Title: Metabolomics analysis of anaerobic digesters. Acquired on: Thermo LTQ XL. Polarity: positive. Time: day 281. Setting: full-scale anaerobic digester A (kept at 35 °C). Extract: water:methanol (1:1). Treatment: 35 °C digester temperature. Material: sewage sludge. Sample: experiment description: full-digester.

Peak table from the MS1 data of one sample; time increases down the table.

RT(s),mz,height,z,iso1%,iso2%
6,60.044,3.5e5,-,-,-
7,60.044,3.7e5,-,-,-
7,114.091,1.3e4,-,-,-
8,64.015,3.7e5,-,-,-
9,88.075,3.5e5,-,-,-
10,60.044,3.2e5,-,-,-
10,83.060,2.0e4,-,-,-
10,286.107,1.2e4,-,-,-
10,120.966,1.1e4,-,-,-
10,325.072,1.1e4,-,-,-
14,326.068,1.1e4,-,-,-
15,59.060,3.4e5,-,-,-
16,88.075,3.4e5,-,-,-
16,325.072,1.0e4,-,-,-
18,114.091,1.3e4,-,-,-
20,165.113,9.5e3,-,-,-
21,60.044,3.7e5,-,-,-
22,59.060,3.1e5,-,-,-
24,336.310,1.6e4,-,-,-
24,262.929,1.3e4,-,-,-
25,268.103,1.6e5,1,8,4
25,344.225,1.2e5,1,14,-
25,358.240,3.8e4,-,-,-
25,351.138,1.0e4,-,-,-
25,330.209,1.7e5,1,16,4
25,316.193,4.0e4,1,14,-
25,380.337,2.0e4,-,-,-
25,365.154,8.4e3,-,-,-
26,59.060,2.6e5,-,-,-
26,260.933,8.2e4,-,-,-
26,277.960,3.0e4,-,-,-
26,424.362,2.1e4,-,-,-
27,590.480,8.7e3,-,-,-
28,180.976,1.2e4,-,-,-
29,468.388,2.1e4,-,-,-
29,634.506,9.5e3,1,54,-
30,88.075,3.1e5,-,-,-
30,149.022,1.4e4,-,-,-
30,620.490,9.0e3,-,-,-
30,288.116,7.9e3,-,-,-
31,59.060,3.2e5,-,-,-
31,281.863,8.7e3,-,-,-
32,427.377,4.2e4,-,-,-
32,512.413,1.5e4,-,-,-
32,371.298,1.4e4,-,-,-
32,296.225,1.0e4,-,-,-
32,292.905,9.0e3,-,-,-
33,74.096,4.2e4,-,-,-
33,536.436,2.5e4,1,43,-
33,429.372,2.2e4,-,-,-
33,391.284,1.7e4,-,-,-
33,286.107,8.9e3,-,-,-
34,279.159,1.9e4,-,-,-
34,414.284,1.3e4,-,-,-
34,385.346,7.8e3,-,-,-
35,270.279,4.9e4,1,12,-
35,270.242,1.8e4,-,-,-
35,255.195,1.2e4,-,-,-
35,273.185,8.9e3,-,-,-
36,333.300,1.0e5,1,22,-
36,372.274,7.1e4,1,17,-
36,267.171,2.3e4,-,-,-
36,393.286,1.6e4,-,-,-
36,361.331,1.4e4,-,-,-
36,568.427,1.3e4,-,-,-
36,399.250,1.3e4,-,-,-
36,289.273,1.2e4,-,-,-
36,203.121,1.1e4,-,-,-
37,408.368,2.9e4,-,-,-
37,391.341,2.4e4,1,19,-
37,264.159,2.0e4,-,-,-
37,322.186,1.7e4,-,-,-
37,227.127,1.5e4,-,-,-
37,275.185,1.2e4,-,-,-
37,347.315,1.1e4,-,-,-
37,305.159,9.5e3,-,-,-
37,277.127,9.4e3,-,-,-
37,293.211,9.3e3,-,-,-
37,275.258,9.3e3,-,-,-
38,350.326,8.8e4,1,16,-
38,151.096,4.0e4,-,-,-
38,308.170,3.7e4,-,-,-
38,364.342,2.8e4,-,-,-
38,291.143,2.1e4,-,-,-
38,540.533,1.7e4,-,-,-
38,568.566,1.7e4,-,-,-
38,311.240,1.3e4,-,-,-
38,526.517,1.2e4,-,-,-
38,313.256,1.2e4,-,-,-
38,554.550,1.2e4,-,-,-
38,336.201,1.2e4,-,-,-
38,245.988,9.7e3,-,-,-
38,394.207,8.5e3,-,-,-
38,81.044,8.4e3,-,-,-
38,336.310,8.0e4,1,17,-
38,319.284,6.1e4,1,18,-
38,249.206,3.2e4,-,-,-
38,377.326,2.5e4,1,26,-
38,466.410,2.2e4,-,-,-
38,473.263,1.8e4,-,-,-
38,524.450,1.5e4,-,-,-
38,271.209,1.3e4,-,-,-
38,502.279,1.2e4,-,-,-
38,228.961,1.1e4,-,-,-
38,325.255,1.0e4,-,-,-
38,322.295,8.9e3,-,-,-
38,287.240,7.9e3,-,-,-
39,432.238,2.0e5,1,22,-
39,415.211,1.6e5,1,21,-
39,394.352,4.2e4,1,16,-
39,357.311,3.9e4,-,-,-
39,308.279,2.5e4,-,-,-
39,228.232,2.1e4,-,-,-
39,233.174,1.6e4,-,-,-
39,291.253,1.4e4,-,-,-
39,293.105,1.1e4,-,-,-
39,321.224,1.0e4,-,-,-
39,453.166,9.7e3,-,-,-
39,315.231,9.0e3,-,-,-
39,192.138,8.3e3,-,-,-
40,59.060,2.6e5,-,-,-
40,445.232,5.1e4,1,41,-
40,425.136,4.4e4,1,36,-
40,570.545,3.3e4,1,32,-
40,474.248,2.4e4,-,-,-
40,216.159,2.4e4,-,-,-
40,369.169,1.5e4,-,-,-
40,215.083,1.3e4,-,-,-
40,305.268,1.2e4,-,-,-
40,265.107,1.1e4,-,-,-
40,299.240,1.1e4,-,-,-
40,291.216,9.6e3,-,-,-
40,198.922,8.1e3,-,-,-
40,285.224,8.0e3,-,-,-
41,380.337,7.3e4,1,23,-
41,363.310,3.5e4,-,-,-
41,584.560,2.4e4,1,31,-
41,297.224,1.7e4,-,-,-
41,268.227,1.4e4,-,-,-
41,235.154,1.3e4,-,-,-
41,424.326,1.3e4,-,-,-
41,209.153,1.3e4,-,-,-
41,105.042,1.1e4,-,-,-
41,366.285,1.0e4,-,-,-
41,281.101,9.0e3,-,-,-
41,307.209,8.3e3,-,-,-
41,409.372,7.9e3,-,-,-
42,258.242,3.5e5,1,11,-
42,228.195,4.3e4,-,-,-
42,352.305,2.6e4,-,-,-
42,269.193,1.6e4,-,-,-
42,556.529,1.4e4,-,-,-
42,283.208,1.2e4,-,-,-
42,104.992,1.1e4,-,-,-
42,152.959,1.1e4,-,-,-
42,298.274,1.0e4,-,-,-
42,255.177,9.3e3,-,-,-
43,221.174,2.4e4,-,-,-
43,237.102,2.2e4,-,-,-
43,317.247,2.1e4,-,-,-
43,335.279,1.9e4,-,-,-
43,482.368,1.7e4,-,-,-
43,279.216,1.6e4,-,-,-
43,510.435,1.5e4,1,34,-
43,253.162,1.2e4,-,-,-
43,214.180,1.1e4,-,-,-
43,240.195,1.0e4,-,-,-
44,207.159,2.0e5,1,5,-
44,243.170,4.3e4,-,-,-
44,244.227,3.7e4,-,-,-
44,224.185,3.4e4,-,-,-
44,452.394,2.7e4,-,-,-
44,568.477,1.2e4,-,-,-
44,133.027,1.1e4,-,-,-
44,229.141,1.1e4,-,-,-
44,245.115,8.1e3,-,-,-
44,349.294,7.9e3,-,-,-
45,438.378,5.1e4,1,26,-
45,212.164,4.7e4,-,-,-
45,231.159,3.0e4,-,-,-
45,249.169,2.3e4,-,-,-
45,111.066,2.2e4,-,-,-
45,598.451,1.9e4,-,-,-
45,227.164,1.7e4,-,-,-
45,266.196,1.5e4,-,-,-
45,191.127,1.5e4,-,-,-
45,281.193,1.1e4,-,-,-
45,271.151,1.1e4,-,-,-
45,225.148,1.0e4,-,-,-
45,656.493,9.9e3,-,-,-
45,358.222,8.8e3,-,-,-
45,397.294,8.3e3,-,-,-
46,424.363,1.1e5,1,26,-
46,396.331,4.7e4,1,17,-
46,286.237,4.5e4,-,-,-
46,324.238,3.4e4,-,-,-
46,159.043,2.9e4,-,-,-
46,490.352,2.5e4,-,-,-
46,295.120,1.5e4,-,-,-
46,208.154,1.4e4,-,-,-
